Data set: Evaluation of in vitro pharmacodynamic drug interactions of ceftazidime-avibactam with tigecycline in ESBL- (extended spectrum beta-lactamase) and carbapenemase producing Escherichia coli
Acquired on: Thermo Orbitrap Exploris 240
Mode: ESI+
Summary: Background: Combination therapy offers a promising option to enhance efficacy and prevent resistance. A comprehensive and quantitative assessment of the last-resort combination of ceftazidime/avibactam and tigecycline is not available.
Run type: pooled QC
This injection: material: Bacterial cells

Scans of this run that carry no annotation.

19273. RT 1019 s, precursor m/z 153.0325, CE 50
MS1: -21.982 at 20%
51.6835 100
56.9165 85
66.6292 94
93.1143 78
118.1663 85
144.6050 78

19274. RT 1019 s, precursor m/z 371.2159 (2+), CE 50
81.7600 21
84.0809 73
98.5093 23
110.0719 41
111.4103 24
148.1486 23
228.4050 100
228.4358 40
235.5528 24
424.7263 22
486.2933 24

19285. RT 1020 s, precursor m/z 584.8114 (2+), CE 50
144.5316 27
228.4191 100
296.7440 27
353.1992 32
566.2715 33
584.8125 85

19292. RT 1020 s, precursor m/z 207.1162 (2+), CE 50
83.9950 9
110.0717 9
132.6043 9
159.1345 8
170.2787 10
228.4058 100
228.4379 36
346.5268 10

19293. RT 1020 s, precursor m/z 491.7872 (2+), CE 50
105.0030 5
106.7390 7
106.9105 6
110.0719 9
123.6476 6
151.7253 6
228.4176 100
789.8121 6

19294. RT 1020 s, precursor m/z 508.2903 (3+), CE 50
168.0694 43
225.1271 93
228.3926 25
228.4165 100
281.8739 18
1327.2125 16

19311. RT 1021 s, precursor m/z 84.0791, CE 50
41.9873 2
45.0494 2
56.0494 26
84.0807 100

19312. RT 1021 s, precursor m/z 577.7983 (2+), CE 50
164.9019 14
228.4091 100
640.5168 13
816.0876 14
842.6594 15

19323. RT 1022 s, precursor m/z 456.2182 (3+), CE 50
143.1176 32
228.4124 100
345.3823 29
710.8389 30

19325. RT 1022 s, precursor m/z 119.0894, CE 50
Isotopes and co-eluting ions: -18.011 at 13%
73.0841 100
75.3665 46
111.4612 52

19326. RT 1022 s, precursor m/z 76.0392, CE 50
59.0675 100
76.0394 72

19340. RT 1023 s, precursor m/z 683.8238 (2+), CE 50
143.1186 57
228.4309 100
228.7012 42
463.8976 47
573.2804 61
766.5733 45
797.1606 47
1332.8412 52

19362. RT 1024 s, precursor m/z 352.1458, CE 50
52.0347 91
70.0644 93
84.1212 98
94.8623 100
94.8925 98

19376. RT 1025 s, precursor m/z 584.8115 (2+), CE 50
187.1084 15
199.7479 13
228.3950 28
228.4264 100
256.0831 15
541.9647 16
549.3048 18
584.8193 19
699.3880 17
801.0992 15

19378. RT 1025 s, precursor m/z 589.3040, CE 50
70.0648 23
152.0671 38
166.1794 22
262.1524 39
280.1633 100
322.0769 22

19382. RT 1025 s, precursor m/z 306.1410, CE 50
95.1264 7
151.0831 9
169.0946 26
178.0585 100
280.1593 16

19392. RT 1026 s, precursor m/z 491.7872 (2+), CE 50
103.6648 22
105.0318 22
105.6687 24
110.0714 69
155.8277 25
176.1184 35
186.5560 22
197.1282 37
228.4028 100
228.4350 65
264.0370 22
411.7658 35

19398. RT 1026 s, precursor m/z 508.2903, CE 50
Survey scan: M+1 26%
58.0651 96
72.0608 56
116.0727 46
225.1265 100

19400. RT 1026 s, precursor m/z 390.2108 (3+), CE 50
128.6944 24
146.0775 22
194.2263 25
228.4251 100

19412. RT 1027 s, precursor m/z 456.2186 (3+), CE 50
169.2757 10
198.3923 9
228.4111 100
382.2820 11
406.9676 10
601.6398 10
763.2427 9

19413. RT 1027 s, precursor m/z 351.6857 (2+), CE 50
97.1172 13
128.6141 16
149.3501 13
228.4171 100
294.5275 14
589.5989 14

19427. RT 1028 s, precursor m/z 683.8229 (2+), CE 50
156.5525 13
166.6646 13
228.3979 32
228.4292 100
553.7139 17

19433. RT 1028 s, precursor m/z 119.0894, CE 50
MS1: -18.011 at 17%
49.8036 37
57.6288 33
63.6317 37
64.3201 41
65.7231 37
73.0844 100

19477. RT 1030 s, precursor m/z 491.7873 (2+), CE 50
108.5912 37
110.0714 100
133.0605 44
192.1519 38
197.1280 44
228.4046 56
228.4292 74
355.2224 51
369.2256 42
411.7623 58
460.4730 40
657.2218 44
730.1813 37
737.4397 40

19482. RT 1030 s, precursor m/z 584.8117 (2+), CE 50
155.8407 19
206.0041 21
226.8070 23
228.4065 100
280.9005 21
318.0369 18
518.7056 18
527.5695 19
1124.6121 21

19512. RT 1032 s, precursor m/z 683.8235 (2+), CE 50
228.4171 100
461.7130 13

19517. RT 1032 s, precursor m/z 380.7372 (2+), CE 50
84.0809 92
228.4104 100
282.4803 24

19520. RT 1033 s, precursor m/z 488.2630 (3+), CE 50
152.8913 21
156.9903 22
228.4201 100
366.4045 22
697.3984 24

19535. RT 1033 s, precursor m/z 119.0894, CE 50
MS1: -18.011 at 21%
42.8676 40
67.3329 46
73.0840 100
94.8272 50

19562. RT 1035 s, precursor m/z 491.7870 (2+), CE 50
110.0711 51
216.8532 21
228.4164 100
305.8754 21
355.2217 37
369.2126 23

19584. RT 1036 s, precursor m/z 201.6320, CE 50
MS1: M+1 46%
49.2264 16
60.0556 25
69.3614 13
70.0651 100
72.5078 12
99.5489 14

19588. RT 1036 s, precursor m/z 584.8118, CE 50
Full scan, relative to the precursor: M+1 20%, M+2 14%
70.0651 53
218.5927 25
228.4160 100

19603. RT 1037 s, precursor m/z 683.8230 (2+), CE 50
228.4172 100
313.1689 20

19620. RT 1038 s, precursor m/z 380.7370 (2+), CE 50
81.5042 21
84.0806 54
84.4047 25
102.6480 21
114.5774 23
129.1025 30
141.9416 22
193.1850 22
228.4108 100
414.1104 25
466.7774 23
489.1183 28

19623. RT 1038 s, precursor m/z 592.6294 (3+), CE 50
228.4078 100
465.0221 20
644.4942 22
668.6534 19
996.2237 22
1426.6718 19

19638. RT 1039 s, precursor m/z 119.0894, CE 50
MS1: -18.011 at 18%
49.7734 49
54.3691 52
59.6153 47
73.0842 100
81.3232 49

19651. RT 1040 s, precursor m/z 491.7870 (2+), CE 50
118.5594 13
228.4176 100
368.0998 13
448.6523 15

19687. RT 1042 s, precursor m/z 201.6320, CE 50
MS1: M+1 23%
55.0463 41
70.0651 100
137.1611 31
190.1050 34

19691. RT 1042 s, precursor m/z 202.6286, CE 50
70.0653 16
84.0807 100
86.0964 20
129.1021 16

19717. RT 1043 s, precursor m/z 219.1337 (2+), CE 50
52.1270 20
60.0444 56
72.0806 40
74.0600 100
75.2063 20
84.0806 86
86.0962 84
102.0312 18
132.1014 17
154.4018 17
228.4083 45
228.4346 27

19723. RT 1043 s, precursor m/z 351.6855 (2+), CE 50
86.0601 68
92.3230 32
228.4040 100
228.4343 66
451.6659 32
568.0357 31

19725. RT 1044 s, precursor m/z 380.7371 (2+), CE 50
84.0808 67
129.1019 34
205.3519 18
228.4168 100

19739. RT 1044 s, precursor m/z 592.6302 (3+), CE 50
170.0751 24
228.4141 100
242.1747 23
565.4648 24

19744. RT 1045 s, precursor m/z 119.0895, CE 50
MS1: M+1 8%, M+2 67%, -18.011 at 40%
40.7212 74
73.0840 84
76.8918 71
86.3648 68
93.8323 78
119.0896 100

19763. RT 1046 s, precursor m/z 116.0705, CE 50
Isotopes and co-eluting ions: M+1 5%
70.0650 100
116.0705 20

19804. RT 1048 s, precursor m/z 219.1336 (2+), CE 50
52.2085 4
55.2619 4
56.0495 7
56.8021 5
57.0250 5
60.0445 7
74.0601 8
84.0806 100
86.0966 5
129.1021 5
136.0758 13
173.1302 4
228.4140 15
259.5654 4

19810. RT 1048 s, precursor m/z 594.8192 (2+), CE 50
220.8705 18
228.4106 100
255.1913 15
687.3671 15

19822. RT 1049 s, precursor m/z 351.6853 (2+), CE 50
86.0599 29
97.8075 15
132.3940 15
182.0844 15
228.4179 100
233.0245 16

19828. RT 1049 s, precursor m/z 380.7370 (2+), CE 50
83.1875 22
84.0808 61
102.7362 21
137.3081 26
151.2259 22
153.4012 22
200.2871 26
228.4173 100
284.7990 30
322.9589 21
329.3585 21
408.8861 26
475.8062 26
668.3782 23

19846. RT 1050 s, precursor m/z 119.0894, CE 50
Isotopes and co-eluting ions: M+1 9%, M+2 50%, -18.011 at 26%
50.3519 38
50.5473 40
58.3843 44
60.0621 42
64.3407 37
73.0840 100
77.4869 42
80.1792 49
82.2334 40

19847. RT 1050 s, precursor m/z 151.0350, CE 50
40.5318 79
51.5267 82
53.8918 78
61.8771 100
66.1364 77
94.6605 80

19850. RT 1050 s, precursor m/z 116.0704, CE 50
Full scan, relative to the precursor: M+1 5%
70.0650 100
116.0704 21

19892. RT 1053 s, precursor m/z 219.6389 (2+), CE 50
56.0495 10
60.0443 13
74.0600 14
83.9402 6
84.0806 100
86.0966 11
91.0542 6
99.6753 6
106.7873 5
129.1019 5
136.0756 11
170.0225 5
228.4177 15
434.6275 5

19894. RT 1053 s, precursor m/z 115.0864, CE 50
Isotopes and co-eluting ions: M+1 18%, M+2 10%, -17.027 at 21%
70.0650 100
115.0865 12

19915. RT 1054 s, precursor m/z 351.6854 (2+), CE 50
90.7547 62
118.0615 67
138.3306 87
150.1152 76
228.4039 100
228.4291 98
249.2010 74
321.2806 74
353.2654 66
356.0306 75
570.3719 72

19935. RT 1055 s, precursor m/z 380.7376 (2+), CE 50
84.0807 79
160.1998 30
228.4253 100
386.6198 33
551.0223 33

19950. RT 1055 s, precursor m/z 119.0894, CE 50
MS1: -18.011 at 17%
73.0840 100
77.9813 42
91.0537 46
119.0895 45

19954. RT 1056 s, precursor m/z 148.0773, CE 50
65.8936 27
84.0446 100
85.0837 66
129.9365 26

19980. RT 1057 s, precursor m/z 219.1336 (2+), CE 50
60.0444 18
67.0540 8
74.0599 22
84.0806 100
86.0966 21
99.3039 8
136.0754 11
185.6513 7
228.4215 26
351.7266 8
400.0406 8

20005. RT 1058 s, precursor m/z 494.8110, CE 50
64.8074 23
156.6155 25
228.3997 60
228.4320 100
419.5938 25
